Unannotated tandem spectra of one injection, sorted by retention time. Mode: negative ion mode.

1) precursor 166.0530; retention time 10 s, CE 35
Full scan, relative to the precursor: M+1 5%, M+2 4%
TOP: 166.0529 | HIGH: 79.9558 | MID: 68.9943 | LOW: 80.9636

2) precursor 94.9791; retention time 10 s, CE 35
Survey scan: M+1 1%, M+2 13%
TOP: 76.9685, 94.9791

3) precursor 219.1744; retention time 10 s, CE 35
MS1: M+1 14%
TOP: 219.1745 | LOW: 219.0766, 219.1154, 219.2595

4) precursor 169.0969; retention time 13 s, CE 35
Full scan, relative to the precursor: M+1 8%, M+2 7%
TOP: 169.0969 | MID: 71.0123, 125.0952 | LOW: 81.9515, 143.0698

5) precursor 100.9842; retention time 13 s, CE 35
TOP: 56.9944, 60.9917

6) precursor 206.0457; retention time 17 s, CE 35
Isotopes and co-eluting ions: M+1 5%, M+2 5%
TOP: 166.0530 | MID: 79.9557

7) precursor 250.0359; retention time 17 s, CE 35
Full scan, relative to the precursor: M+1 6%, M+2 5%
TOP: 166.0530

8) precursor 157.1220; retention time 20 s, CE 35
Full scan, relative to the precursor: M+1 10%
TOP: 157.1219 | HIGH: 90.9700 | MID: 113.0595 | LOW: 81.9620, 134.9716

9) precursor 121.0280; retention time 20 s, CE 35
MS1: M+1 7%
TOP: 121.0281 | HIGH: 93.0330 | MID: 74.0980, 79.9558, 107.1269, 108.0684

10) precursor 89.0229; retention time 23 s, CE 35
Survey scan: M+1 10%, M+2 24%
TOP: 89.0230 | MID: 71.0121, 73.0099 | LOW: 52.0404, 73.9482

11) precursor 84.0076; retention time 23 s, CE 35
TOP: 59.2216, 64.0451

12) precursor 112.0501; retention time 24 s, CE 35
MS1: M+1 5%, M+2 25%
TOP: 112.0502 | HIGH: 68.9944 | LOW: 53.9132, 87.0975

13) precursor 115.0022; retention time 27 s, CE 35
TOP: 71.0124 | MID: 68.9942, 71.0489, 72.0156, 72.9574, 108.9256, 115.0024

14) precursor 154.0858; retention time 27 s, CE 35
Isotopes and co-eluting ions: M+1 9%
TOP: 154.0858 | HIGH: 127.0249 | MID: 69.0050, 69.9958, 75.0327

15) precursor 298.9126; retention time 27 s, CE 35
TOP: 280.9024 | HIGH: 214.9128, 298.9127 | MID: 76.0533, 90.0845, 166.0523, 232.9241, 277.0268

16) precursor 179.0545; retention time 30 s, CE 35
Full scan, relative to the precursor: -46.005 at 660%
TOP: 65.0784, 90.9222, 102.9689

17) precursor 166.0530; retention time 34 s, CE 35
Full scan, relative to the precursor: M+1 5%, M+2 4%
TOP: 166.0529 | HIGH: 79.9558 | MID: 68.9943 | LOW: 80.9637

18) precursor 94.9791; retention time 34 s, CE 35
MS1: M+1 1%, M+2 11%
TOP: 76.9685, 94.9790

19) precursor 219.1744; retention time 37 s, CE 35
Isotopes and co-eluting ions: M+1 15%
TOP: 219.1744 | LOW: 219.0781, 219.1164, 219.1395, 219.2193, 219.2581

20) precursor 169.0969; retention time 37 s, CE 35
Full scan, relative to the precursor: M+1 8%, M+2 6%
TOP: 169.0969 | MID: 71.0122 | LOW: 62.0530, 82.0283, 125.0958, 140.0696, 142.1223

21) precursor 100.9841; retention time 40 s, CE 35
TOP: 56.9944, 60.9916 | MID: 61.9868, 99.0413

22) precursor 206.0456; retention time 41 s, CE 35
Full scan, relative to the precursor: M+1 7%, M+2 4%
TOP: 166.0529 | MID: 79.9557

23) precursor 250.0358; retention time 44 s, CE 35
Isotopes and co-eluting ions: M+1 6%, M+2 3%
TOP: 166.0529

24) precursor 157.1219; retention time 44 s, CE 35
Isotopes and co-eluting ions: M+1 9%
TOP: 157.1221 | HIGH: 90.9698 | MID: 113.0594, 134.9718 | LOW: 150.8765

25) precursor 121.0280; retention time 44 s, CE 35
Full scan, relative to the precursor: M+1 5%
TOP: 121.0281 | HIGH: 93.0333 | MID: 52.9325, 62.9265, 79.9559, 94.9918, 109.8962

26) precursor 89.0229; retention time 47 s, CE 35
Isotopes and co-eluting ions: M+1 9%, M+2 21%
TOP: 89.0229 | MID: 54.4277, 75.1394 | LOW: 57.8572, 73.0102

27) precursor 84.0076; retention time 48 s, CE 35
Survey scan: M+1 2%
TOP: 75.2876, 76.4371

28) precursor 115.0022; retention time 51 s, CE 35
TOP: 71.0124 | MID: 68.9943, 71.0489, 115.0027

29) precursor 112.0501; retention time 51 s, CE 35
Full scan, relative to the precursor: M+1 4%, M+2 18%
TOP: 112.0502 | HIGH: 68.9943 | LOW: 53.9529, 55.9757

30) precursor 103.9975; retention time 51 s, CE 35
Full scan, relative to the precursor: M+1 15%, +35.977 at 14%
TOP: 60.0076 | MID: 61.0088, 68.4340

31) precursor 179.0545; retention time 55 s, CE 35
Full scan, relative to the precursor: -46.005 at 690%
TOP: 139.5884, 179.0548 | HIGH: 51.9357, 54.8478, 59.0773, 63.4946, 93.6248, 107.2319, 108.7987, 113.6228

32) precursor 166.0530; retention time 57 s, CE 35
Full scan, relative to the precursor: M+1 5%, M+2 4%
TOP: 166.0529 | HIGH: 79.9558 | MID: 68.9942 | LOW: 80.9637

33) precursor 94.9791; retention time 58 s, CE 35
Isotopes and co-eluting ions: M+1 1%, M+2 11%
TOP: 76.9685, 94.9791

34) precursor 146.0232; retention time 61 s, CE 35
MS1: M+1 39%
TOP: 61.9869 | HIGH: 53.7370, 83.2862, 100.5008, 108.4675, 132.4853 | MID: 69.4211, 77.1348, 78.9374

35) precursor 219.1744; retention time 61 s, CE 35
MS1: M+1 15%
TOP: 219.1744 | LOW: 219.0956, 219.1155, 219.1398, 219.2193, 219.2649

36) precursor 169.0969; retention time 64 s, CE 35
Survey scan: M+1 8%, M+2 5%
TOP: 169.0968 | MID: 71.0123, 125.0958 | LOW: 61.9427, 74.0267, 74.9276

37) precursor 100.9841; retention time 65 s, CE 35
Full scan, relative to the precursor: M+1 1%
TOP: 56.9944, 60.9917 | MID: 99.0411

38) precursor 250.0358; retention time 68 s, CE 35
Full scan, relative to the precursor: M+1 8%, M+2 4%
TOP: 166.0529

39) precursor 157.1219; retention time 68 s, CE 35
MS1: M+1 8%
TOP: 157.1221 | HIGH: 90.9699, 113.0593 | LOW: 82.9981

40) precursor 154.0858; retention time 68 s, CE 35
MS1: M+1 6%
TOP: 154.0860 | HIGH: 127.0250 | MID: 53.3873, 56.5864, 64.8450, 84.1534, 91.5180, 110.4542, 133.3102

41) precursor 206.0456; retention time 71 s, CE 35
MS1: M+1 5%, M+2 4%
TOP: 166.0529 | MID: 79.9557

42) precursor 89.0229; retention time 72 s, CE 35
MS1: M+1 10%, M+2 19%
TOP: 89.0230 | MID: 68.0101, 73.0100, 74.9889

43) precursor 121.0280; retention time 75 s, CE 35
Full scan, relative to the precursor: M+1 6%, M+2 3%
TOP: 121.0280 | HIGH: 93.0331 | MID: 79.9559, 82.3355, 83.6923

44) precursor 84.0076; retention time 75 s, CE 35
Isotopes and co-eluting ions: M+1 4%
TOP: 52.3691, 58.3851, 60.0557, 61.4493, 61.8979, 71.5777

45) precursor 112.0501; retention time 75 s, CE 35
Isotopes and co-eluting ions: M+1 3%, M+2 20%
TOP: 112.0501 | HIGH: 68.9943 | LOW: 52.7547, 69.8512, 84.1561, 84.4691

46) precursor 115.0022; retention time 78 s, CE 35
TOP: 71.0124 | MID: 68.9943, 71.0486, 115.0023

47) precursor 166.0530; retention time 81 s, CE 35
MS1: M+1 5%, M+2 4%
TOP: 166.0529 | HIGH: 79.9558 | MID: 68.9943 | LOW: 80.9637

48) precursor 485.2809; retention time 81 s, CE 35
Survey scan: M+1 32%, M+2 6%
TOP: 485.2809 | MID: 53.9215 | LOW: 53.9185, 469.2485

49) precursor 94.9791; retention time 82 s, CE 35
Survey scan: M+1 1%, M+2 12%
TOP: 76.9685, 94.9791

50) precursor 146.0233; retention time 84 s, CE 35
TOP: 91.2421 | HIGH: 50.7416, 69.8125, 99.9964, 106.7670, 115.5095, 127.4133, 138.0391

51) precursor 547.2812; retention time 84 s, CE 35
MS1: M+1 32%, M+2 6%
TOP: 485.2809 | MID: 53.9214

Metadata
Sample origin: Mus musculus
Instrument: Thermo Q Exactive Orbitrap
Study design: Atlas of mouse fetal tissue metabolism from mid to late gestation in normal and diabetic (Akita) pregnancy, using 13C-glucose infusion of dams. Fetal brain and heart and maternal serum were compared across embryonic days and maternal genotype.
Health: diabetic pregnancy (hyperglycemic)
Genotype: Akita diabetic dam
Treatment: 13C-glucose infusion of dam for 3 hours
Material: fetal brain
Time: embryonic day 15
Study: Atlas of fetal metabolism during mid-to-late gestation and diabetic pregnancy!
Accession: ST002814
